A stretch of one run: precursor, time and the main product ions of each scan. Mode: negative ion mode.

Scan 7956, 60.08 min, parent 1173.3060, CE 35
760.9536 / 13, 965.1732 / 25, 985.2594 / 11, 1087.1111 / 22, 1110.8287 / 12, 1129.1100 / 999, 1129.7710 / 13

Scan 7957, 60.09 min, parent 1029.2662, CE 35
822.2351 / 12, 942.1638 / 13, 944.1917 / 13, 985.1451 / 196, 986.2612 / 999, 1012.3828 / 11

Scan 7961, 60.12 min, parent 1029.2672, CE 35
821.1743 / 14, 864.0109 / 13, 943.2430 / 17, 985.1201 / 999

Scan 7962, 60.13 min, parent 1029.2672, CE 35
821.2134 / 10, 822.0247 / 11, 944.3241 / 20, 985.2506 / 177, 986.1813 / 999, 992.4313 / 11, 998.4009 / 17

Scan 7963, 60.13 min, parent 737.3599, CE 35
269.0413 / 115, 299.2358 / 90, 401.1423 / 98, 521.1627 / 127, 559.4863 / 166, 577.4982 / 223, 587.8284 / 449, 589.1348 / 999, 593.0685 / 103, 628.2045 / 119, 648.7523 / 183, 652.6898 / 190, 690.9341 / 316, 693.2704 / 553, 695.1530 / 393, 715.0388 / 92, 716.6569 / 95, 719.1820 / 187

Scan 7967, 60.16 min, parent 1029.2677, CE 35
984.6949 / 151, 985.3083 / 999

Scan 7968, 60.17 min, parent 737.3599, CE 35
392.2856 / 82, 473.2831 / 150, 545.3358 / 90, 561.0490 / 164, 562.4097 / 110, 587.3267 / 115, 588.2068 / 264, 589.1752 / 999, 605.0782 / 80, 648.1954 / 107, 653.3837 / 70, 676.3873 / 72, 677.2513 / 89, 691.0100 / 320, 691.7078 / 90, 693.1878 / 508, 695.1423 / 392, 718.6912 / 129

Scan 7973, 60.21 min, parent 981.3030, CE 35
365.3990 / 116, 509.0998 / 395, 584.4138 / 186, 587.2734 / 522, 587.9830 / 233, 603.1521 / 144, 605.4485 / 999, 673.5212 / 324, 711.7034 / 228, 753.4458 / 228, 790.3503 / 172, 801.4292 / 523, 893.2003 / 354, 895.4944 / 341, 900.5793 / 454, 903.0310 / 495, 937.1974 / 427, 945.3513 / 144

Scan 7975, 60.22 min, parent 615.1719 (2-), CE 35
325.2236 / 163, 425.2126 / 131, 427.2582 / 346, 451.1914 / 129, 469.1967 / 999, 471.1984 / 615, 509.2747 / 148, 513.1249 / 153, 542.2449 / 400, 543.1698 / 187, 553.2606 / 213, 564.1933 / 98, 571.3684 / 283, 584.2359 / 194, 597.3253 / 147, 717.2695 / 164, 761.1326 / 446, 1067.1770 / 96

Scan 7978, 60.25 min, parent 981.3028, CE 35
365.1192 / 409, 408.8452 / 277, 527.5710 / 412, 605.2682 / 999, 615.4204 / 288, 630.8096 / 235, 673.4231 / 352, 711.2441 / 215, 776.5753 / 328, 781.3130 / 517, 835.7788 / 333, 857.1129 / 215, 878.4586 / 604, 895.4114 / 347, 905.3182 / 786, 933.0403 / 230, 937.5349 / 596, 963.2948 / 539

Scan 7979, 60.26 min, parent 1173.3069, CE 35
469.3259 / 15, 717.4854 / 11, 761.6809 / 13, 966.2627 / 18, 1085.7017 / 11, 1112.1272 / 30, 1128.9885 / 46, 1130.1982 / 999, 1156.6658 / 20

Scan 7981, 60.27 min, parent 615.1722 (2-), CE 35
291.1041 / 101, 307.2305 / 104, 325.2517 / 120, 427.3095 / 206, 451.2054 / 97, 469.1536 / 999, 471.1909 / 553, 513.2598 / 121, 542.1755 / 243, 543.2299 / 116, 553.3043 / 219, 564.2903 / 121, 571.3571 / 263, 584.3151 / 146, 597.3226 / 85, 717.2869 / 252, 761.0723 / 402, 1067.1880 / 74

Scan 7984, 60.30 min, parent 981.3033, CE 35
413.3983 / 234, 434.4836 / 341, 533.8223 / 203, 543.1855 / 376, 545.9401 / 254, 673.1312 / 794, 681.4236 / 325, 705.7361 / 266, 721.5107 / 190, 805.4236 / 212, 863.1599 / 212, 892.7350 / 223, 921.0835 / 212, 937.1836 / 999, 945.1349 / 212, 949.0636 / 202, 951.5413 / 448, 963.3318 / 755

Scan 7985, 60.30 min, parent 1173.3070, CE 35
468.8386 / 13, 470.1886 / 13, 717.1951 / 15, 718.3005 / 14, 941.5496 / 15, 954.5291 / 14, 966.3153 / 18, 1032.5537 / 20, 1087.9769 / 31, 1130.2274 / 999, 1142.6382 / 12

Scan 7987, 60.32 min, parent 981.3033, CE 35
443.5115 / 256, 546.3773 / 274, 605.5201 / 328, 618.2384 / 999, 642.1831 / 386, 652.1183 / 312, 673.3698 / 332, 736.1113 / 255, 820.2139 / 198, 849.3279 / 258, 869.2385 / 237, 894.2994 / 235, 896.1925 / 294, 910.3494 / 235, 921.2432 / 199, 934.6257 / 178, 938.3420 / 411, 964.2560 / 217

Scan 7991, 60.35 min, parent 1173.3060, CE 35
469.3173 / 15, 920.1594 / 12, 966.0276 / 20, 986.1111 / 30, 1088.3623 / 17, 1130.1501 / 999

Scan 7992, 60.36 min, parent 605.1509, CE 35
269.1077 / 999, 311.0610 / 45, 431.1633 / 11, 443.2634 / 52, 455.1367 / 31, 473.1591 / 319, 545.2460 / 357, 563.1519 / 778, 583.1003 / 12

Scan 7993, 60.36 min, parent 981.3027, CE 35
623.1767 / 399, 705.0428 / 355, 713.4684 / 290, 777.9989 / 355, 801.6766 / 248, 892.1942 / 266, 921.2758 / 856, 938.0576 / 999, 963.5676 / 246, 964.2241 / 268

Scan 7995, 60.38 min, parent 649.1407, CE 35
490.2849 / 11, 514.2855 / 11, 517.7056 / 10, 546.3465 / 19, 568.3896 / 12, 587.5419 / 26, 588.2482 / 22, 602.4667 / 13, 605.1365 / 999, 630.0016 / 48, 631.1961 / 39

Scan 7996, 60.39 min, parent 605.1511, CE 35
269.0804 / 999, 311.1499 / 47, 443.2449 / 57, 455.2418 / 23, 473.1606 / 337, 545.1749 / 346, 563.1879 / 743, 583.1049 / 19

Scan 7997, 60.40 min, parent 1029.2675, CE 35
823.0410 / 23, 901.3768 / 12, 902.2560 / 15, 985.1030 / 33, 986.6077 / 214, 987.3370 / 999, 1001.3911 / 13, 1013.2178 / 15

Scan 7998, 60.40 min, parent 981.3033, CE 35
459.2183 / 425, 544.2180 / 207, 546.3979 / 398, 551.2743 / 140, 606.4323 / 225, 612.0349 / 174, 662.9525 / 276, 732.4347 / 712, 736.3767 / 999, 846.5371 / 140, 864.3779 / 390, 884.2365 / 174, 963.8928 / 479

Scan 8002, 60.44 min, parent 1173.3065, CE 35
469.2833 / 40, 761.1998 / 21, 965.0510 / 12, 985.0094 / 18, 1085.2667 / 13, 1087.1930 / 32, 1096.4250 / 12, 1129.1797 / 999, 1155.2749 / 35

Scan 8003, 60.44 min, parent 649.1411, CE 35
405.1747 / 11, 504.9172 / 13, 537.2853 / 11, 584.0456 / 12, 588.3336 / 24, 603.3389 / 11, 605.1442 / 999, 605.8561 / 16, 617.2109 / 16, 630.8047 / 57

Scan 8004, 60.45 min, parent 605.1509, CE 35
269.0420 / 999, 311.2369 / 49, 443.1875 / 42, 455.2333 / 27, 473.1912 / 306, 545.2143 / 311, 563.1670 / 679, 583.2780 / 14

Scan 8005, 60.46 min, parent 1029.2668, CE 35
702.9742 / 10, 823.5863 / 26, 840.2632 / 12, 946.2161 / 11, 953.5369 / 12, 985.3435 / 23, 986.1815 / 126, 987.2554 / 999

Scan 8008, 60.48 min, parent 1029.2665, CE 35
821.4067 / 13, 822.3926 / 23, 944.2970 / 21, 985.1299 / 252, 986.2715 / 999, 1012.2444 / 13

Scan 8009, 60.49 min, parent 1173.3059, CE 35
469.2093 / 33, 965.1005 / 29, 1086.8137 / 20, 1087.4717 / 11, 1111.0449 / 46, 1128.5784 / 82, 1129.2439 / 999

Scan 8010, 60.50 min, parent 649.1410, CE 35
313.0059 / 10, 398.7944 / 13, 405.2739 / 10, 477.2237 / 15, 527.1757 / 13, 587.3328 / 15, 588.2570 / 34, 589.1774 / 27, 602.8467 / 13, 605.1471 / 999, 605.8909 / 17, 613.3555 / 16, 630.2158 / 65, 631.1637 / 69

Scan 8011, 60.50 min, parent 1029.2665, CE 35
660.3132 / 16, 739.6334 / 11, 822.1490 / 13, 823.1895 / 14, 833.4097 / 12, 943.3583 / 37, 945.0621 / 10, 985.3553 / 35, 986.6041 / 382, 987.2355 / 999, 1012.6614 / 24, 1013.4889 / 23

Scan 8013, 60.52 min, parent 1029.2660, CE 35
821.3933 / 12, 943.0696 / 17, 985.2192 / 999

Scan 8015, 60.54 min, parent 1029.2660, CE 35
822.3444 / 14, 944.2373 / 15, 985.1716 / 349, 986.1396 / 999

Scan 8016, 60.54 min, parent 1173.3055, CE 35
469.3366 / 33, 717.3217 / 23, 964.8948 / 21, 1085.5527 / 25, 1087.1007 / 34, 1111.3552 / 20, 1129.1858 / 999, 1139.9846 / 11

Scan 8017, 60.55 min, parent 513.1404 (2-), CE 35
145.0097 / 23, 163.0178 / 416, 187.0680 / 31, 211.0655 / 117, 289.0371 / 42, 291.1791 / 260, 316.2265 / 24, 325.0712 / 31, 349.1328 / 999, 367.1570 / 376, 409.2346 / 171, 469.1679 / 531, 477.1673 / 24, 491.2043 / 207, 495.2321 / 34, 659.2182 / 27, 771.1835 / 117, 881.1910 / 79

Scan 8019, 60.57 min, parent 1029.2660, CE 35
821.2428 / 26, 943.1669 / 17, 985.1003 / 999

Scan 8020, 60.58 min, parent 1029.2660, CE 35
822.2498 / 21, 944.2416 / 22, 985.3215 / 414, 986.1658 / 999

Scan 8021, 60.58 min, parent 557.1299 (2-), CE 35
349.1565 / 29, 471.2291 / 27, 513.0966 / 999, 514.2924 / 11, 535.1068 / 61

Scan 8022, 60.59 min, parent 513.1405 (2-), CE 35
144.9185 / 31, 163.0099 / 500, 187.0748 / 74, 211.0200 / 132, 291.1531 / 283, 307.1311 / 38, 325.3135 / 33, 329.1244 / 25, 349.2022 / 999, 367.2273 / 291, 409.1976 / 110, 469.1355 / 454, 491.1793 / 122, 495.2280 / 44, 659.2237 / 31, 771.1808 / 108, 863.3357 / 18, 881.1595 / 68

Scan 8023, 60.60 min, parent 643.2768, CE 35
488.3430 / 15, 520.2147 / 61, 567.2960 / 179, 599.3577 / 21, 611.2555 / 999

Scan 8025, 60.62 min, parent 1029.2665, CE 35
821.2544 / 20, 943.2904 / 21, 985.1271 / 999

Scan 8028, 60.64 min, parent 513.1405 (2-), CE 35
145.0459 / 33, 163.0592 / 383, 187.0359 / 88, 211.1361 / 103, 291.1476 / 294, 325.1976 / 53, 338.1071 / 33, 349.1646 / 999, 367.0965 / 376, 381.4092 / 34, 409.1944 / 66, 469.2067 / 398, 491.2265 / 175, 491.9577 / 35, 659.0940 / 53, 771.1385 / 111, 863.2470 / 42, 881.0855 / 99

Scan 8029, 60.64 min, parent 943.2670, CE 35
265.1297 / 26, 291.0256 / 88, 307.0492 / 37, 325.1351 / 183, 327.1542 / 60, 453.2119 / 13, 471.1425 / 83, 567.0925 / 14, 573.2535 / 27, 617.1355 / 229, 635.0795 / 61, 731.5291 / 13, 779.2678 / 999, 869.1934 / 15, 899.0416 / 47, 914.9425 / 18, 924.3295 / 13, 925.2493 / 97

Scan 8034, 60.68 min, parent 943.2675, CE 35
291.2119 / 125, 307.1522 / 51, 309.2772 / 25, 325.1494 / 246, 327.2888 / 33, 447.3172 / 16, 453.0886 / 34, 463.3466 / 21, 471.0518 / 109, 573.2292 / 42, 617.0909 / 177, 635.2278 / 70, 658.8472 / 49, 778.5923 / 75, 779.2072 / 999, 797.1121 / 15, 899.0905 / 55, 925.2825 / 103

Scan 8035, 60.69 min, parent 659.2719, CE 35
291.2424 / 39, 315.1132 / 18, 355.2892 / 80, 492.2368 / 26, 504.3510 / 99, 523.1275 / 49, 524.2743 / 83, 536.2718 / 999, 583.3502 / 15, 585.4626 / 21, 587.2220 / 20, 609.4233 / 28, 613.3167 / 17, 615.1172 / 19, 626.1516 / 10, 627.2520 / 671, 629.4182 / 15, 641.2474 / 82

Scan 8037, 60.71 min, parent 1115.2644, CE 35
863.2749 / 26, 985.1721 / 19, 1027.2108 / 999, 1028.9630 / 57, 1070.9641 / 212

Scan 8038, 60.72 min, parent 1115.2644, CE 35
631.6848 / 21, 679.0702 / 28, 703.9846 / 16, 766.8438 / 17, 815.5789 / 21, 843.3729 / 23, 1027.1505 / 157, 1028.5465 / 405, 1029.2416 / 999, 1029.8833 / 12, 1031.1024 / 126, 1033.2206 / 19, 1054.2030 / 14, 1071.9604 / 104, 1072.9496 / 259, 1084.5508 / 22, 1095.0605 / 48, 1099.1877 / 24

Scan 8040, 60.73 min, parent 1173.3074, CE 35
448.2833 / 10, 659.2911 / 13, 717.4844 / 53, 718.3370 / 97, 760.9502 / 29, 762.2607 / 82, 903.2529 / 21, 924.3802 / 16, 964.9480 / 22, 966.2650 / 20, 986.5142 / 17, 1030.4200 / 22, 1044.1802 / 36, 1111.7410 / 25, 1130.2048 / 999, 1131.2429 / 11, 1155.4294 / 13, 1156.3966 / 44

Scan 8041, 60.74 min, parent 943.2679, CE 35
291.0017 / 75, 307.1822 / 35, 309.0173 / 19, 325.1219 / 140, 327.3069 / 49, 450.4133 / 24, 453.0737 / 45, 471.1980 / 49, 617.2922 / 192, 635.1419 / 56, 779.1841 / 999, 883.5969 / 18, 899.2492 / 69, 907.4440 / 23, 910.6241 / 26, 911.2599 / 45, 921.6200 / 59, 925.3235 / 81

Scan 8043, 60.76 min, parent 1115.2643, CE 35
367.1732 / 18, 703.1235 / 14, 863.1328 / 23, 983.1239 / 12, 985.3010 / 16, 1026.6379 / 126, 1027.2405 / 999, 1028.5935 / 13, 1029.2688 / 37, 1070.3322 / 25, 1071.0100 / 223

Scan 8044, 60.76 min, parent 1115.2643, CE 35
693.5835 / 11, 743.5626 / 12, 920.9438 / 15, 987.3748 / 22, 1011.2659 / 17, 1027.4419 / 21, 1029.0454 / 999, 1031.0190 / 20, 1055.4302 / 11, 1072.8693 / 286, 1094.8943 / 18

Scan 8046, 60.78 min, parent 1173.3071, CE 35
469.1536 / 91, 470.3503 / 16, 617.4027 / 16, 660.3712 / 12, 717.3142 / 13, 718.5271 / 41, 761.8171 / 128, 809.7459 / 14, 965.9683 / 13, 990.3739 / 14, 1088.3267 / 15, 1114.5558 / 50, 1130.1727 / 999, 1138.3352 / 12, 1155.9762 / 30

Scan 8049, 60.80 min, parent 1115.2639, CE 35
702.9448 / 12, 863.0209 / 15, 985.2405 / 23, 1027.1171 / 999, 1029.1702 / 31, 1053.3137 / 11, 1070.8624 / 353

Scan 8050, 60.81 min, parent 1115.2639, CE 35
653.0546 / 21, 660.0781 / 27, 661.2145 / 13, 791.0824 / 16, 889.7928 / 21, 923.9012 / 25, 985.4009 / 40, 987.4756 / 31, 1027.0938 / 70, 1028.3203 / 131, 1029.2177 / 999, 1031.1367 / 69, 1055.4839 / 27, 1063.0708 / 12, 1072.4631 / 137, 1073.1392 / 178, 1085.5215 / 14, 1099.7767 / 17

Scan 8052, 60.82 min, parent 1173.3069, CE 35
469.3165 / 73, 470.2862 / 43, 660.0684 / 21, 692.1313 / 10, 717.3699 / 23, 718.4349 / 39, 721.6212 / 11, 733.3057 / 23, 761.4100 / 45, 966.6349 / 18, 998.0165 / 14, 1029.5720 / 10, 1044.1964 / 36, 1088.1984 / 25, 1129.3156 / 130, 1130.2255 / 999, 1142.5938 / 14, 1155.4266 / 20

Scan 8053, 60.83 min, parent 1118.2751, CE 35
587.0657 / 66, 619.5682 / 136, 660.2386 / 79, 725.4732 / 69, 810.3195 / 52, 866.3328 / 76, 916.2216 / 110, 968.4911 / 68, 1029.2288 / 208, 1030.2102 / 999, 1058.3984 / 72, 1071.8069 / 63, 1072.9955 / 75, 1073.8704 / 600, 1087.1069 / 137, 1088.5544 / 76, 1099.6130 / 82, 1100.7303 / 83

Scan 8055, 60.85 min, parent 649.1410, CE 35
343.3974 / 15, 516.4818 / 13, 545.3610 / 24, 561.3322 / 13, 563.2286 / 11, 585.1928 / 19, 586.5516 / 13, 589.6105 / 14, 605.1807 / 999, 607.2618 / 11, 626.8680 / 14, 630.1536 / 47, 631.2869 / 25

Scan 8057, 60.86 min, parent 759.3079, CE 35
545.2125 / 10, 583.4588 / 11, 587.2080 / 25, 699.3665 / 11, 713.3568 / 12, 715.2987 / 999

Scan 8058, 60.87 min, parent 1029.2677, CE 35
520.2960 / 10, 659.4777 / 20, 660.9803 / 21, 699.7294 / 11, 700.7402 / 10, 761.0845 / 13, 845.1537 / 11, 986.2908 / 125, 987.1300 / 999

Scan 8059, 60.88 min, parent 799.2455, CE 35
401.3992 / 10, 527.1953 / 18, 545.3314 / 33, 563.1241 / 715, 563.7772 / 12, 587.2036 / 928, 593.1131 / 10, 605.2756 / 467, 607.1768 / 16, 622.8981 / 11, 631.0632 / 999, 637.1360 / 12, 755.1572 / 190, 781.2887 / 34

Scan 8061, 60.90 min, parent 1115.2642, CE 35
367.0615 / 18, 411.0665 / 12, 411.8198 / 12, 513.1291 / 17, 703.5266 / 13, 845.4180 / 20, 863.4684 / 26, 864.3263 / 11, 943.3052 / 10, 944.1927 / 11, 986.0398 / 26, 1019.5256 / 16, 1027.3792 / 256, 1028.1262 / 999, 1030.0933 / 20, 1071.0471 / 128, 1071.9414 / 283, 1100.8486 / 23

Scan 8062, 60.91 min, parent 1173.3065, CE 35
469.3127 / 69, 522.3784 / 11, 615.4127 / 12, 659.2487 / 16, 717.2001 / 159, 717.8262 / 10, 761.1729 / 120, 899.3323 / 12, 964.9340 / 19, 998.9008 / 19, 1011.4954 / 16, 1087.1217 / 39, 1129.2275 / 999, 1145.6278 / 12, 1154.3562 / 17, 1155.3564 / 17

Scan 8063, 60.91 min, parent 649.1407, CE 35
453.3702 / 11, 562.7564 / 24, 594.7223 / 10, 602.8709 / 19, 605.2405 / 999, 606.3400 / 23, 612.6379 / 11, 615.9551 / 16, 630.1725 / 25, 631.2755 / 24

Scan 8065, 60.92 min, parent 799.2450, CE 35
269.1282 / 24, 527.2296 / 15, 545.2235 / 31, 547.2685 / 10, 563.2881 / 579, 587.1332 / 999, 588.4905 / 10, 589.5027 / 11, 605.1919 / 460, 623.0084 / 13, 631.1625 / 932, 755.1931 / 164, 780.4764 / 15, 781.4097 / 15

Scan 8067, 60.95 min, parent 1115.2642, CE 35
495.4951 / 15, 556.6880 / 16, 864.1184 / 24, 953.6176 / 10, 985.9492 / 38, 986.5865 / 12, 1027.2136 / 379, 1028.1923 / 999, 1029.2958 / 13, 1031.7114 / 17, 1070.6487 / 125, 1071.8713 / 541, 1084.2295 / 29, 1097.0713 / 12

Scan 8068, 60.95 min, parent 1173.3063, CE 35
424.1171 / 17, 469.2931 / 138, 659.2420 / 40, 703.0140 / 35, 717.2293 / 124, 761.0536 / 212, 831.6753 / 29, 900.4064 / 15, 965.0956 / 51, 985.0869 / 19, 1009.2981 / 12, 1032.1067 / 13, 1068.3165 / 20, 1111.3184 / 18, 1129.1357 / 999, 1129.8340 / 35, 1154.5823 / 12, 1155.5511 / 21

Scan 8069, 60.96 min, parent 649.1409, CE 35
353.0638 / 14, 487.3354 / 12, 587.1325 / 20, 588.3021 / 22, 589.2715 / 14, 603.1133 / 12, 603.7432 / 11, 605.1403 / 999, 606.3368 / 16, 616.1256 / 12, 617.5140 / 14, 629.9022 / 22, 631.3663 / 26

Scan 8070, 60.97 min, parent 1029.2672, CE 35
325.2071 / 15, 660.3347 / 21, 821.9955 / 44, 967.9708 / 21, 985.3590 / 235, 986.2561 / 999

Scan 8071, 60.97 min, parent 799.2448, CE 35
545.2804 / 50, 563.1489 / 458, 587.1949 / 999, 605.2056 / 414, 623.2714 / 14, 631.0693 / 711, 754.7192 / 20, 755.4018 / 88, 763.2888 / 11, 781.1307 / 41

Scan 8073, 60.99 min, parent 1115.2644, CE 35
522.4729 / 27, 660.0044 / 19, 864.1646 / 19, 986.3461 / 14, 1027.4426 / 255, 1028.2714 / 999, 1030.0276 / 55, 1071.7896 / 471, 1072.5574 / 18, 1084.4045 / 12, 1097.4907 / 22

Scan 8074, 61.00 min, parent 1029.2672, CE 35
659.0734 / 13, 702.7230 / 14, 821.2314 / 43, 865.2051 / 13, 941.7577 / 14, 943.2948 / 16, 983.5383 / 11, 984.7108 / 118, 985.3108 / 999

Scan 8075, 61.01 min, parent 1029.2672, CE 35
367.3581 / 11, 821.1024 / 17, 822.2263 / 63, 968.4165 / 19, 985.3324 / 462, 986.1976 / 999, 1011.4031 / 25

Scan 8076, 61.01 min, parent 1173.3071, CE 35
469.1785 / 170, 658.4899 / 11, 659.2745 / 25, 717.3146 / 114, 761.0555 / 169, 778.9906 / 21, 856.2382 / 25, 965.4049 / 35, 1000.6210 / 24, 1011.3660 / 14, 1040.4746 / 16, 1043.0972 / 16, 1084.5651 / 25, 1129.1772 / 999, 1136.2051 / 12, 1154.3657 / 71

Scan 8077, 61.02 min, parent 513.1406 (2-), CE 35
163.0608 / 591, 187.0719 / 40, 211.0447 / 216, 291.1745 / 418, 338.2458 / 57, 349.1428 / 999, 367.2635 / 310, 409.2262 / 43, 466.6625 / 77, 469.2775 / 539, 491.5532 / 47, 495.3801 / 63, 659.4423 / 87, 771.1683 / 139, 863.1142 / 46, 864.1529 / 41, 881.1719 / 180, 882.1310 / 49

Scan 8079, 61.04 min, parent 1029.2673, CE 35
291.1856 / 12, 617.3341 / 14, 659.2009 / 26, 821.2219 / 52, 942.9960 / 10, 985.1489 / 999

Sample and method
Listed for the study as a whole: Petroselinum crispum, blank sample
MS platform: LTQ-FT (Thermo Fisher Scientific)
Sample: tissue: shoot; organism: Petroselinum crispum; cultivar: Paramount
Project: LC-MS analysis of parsley
Repository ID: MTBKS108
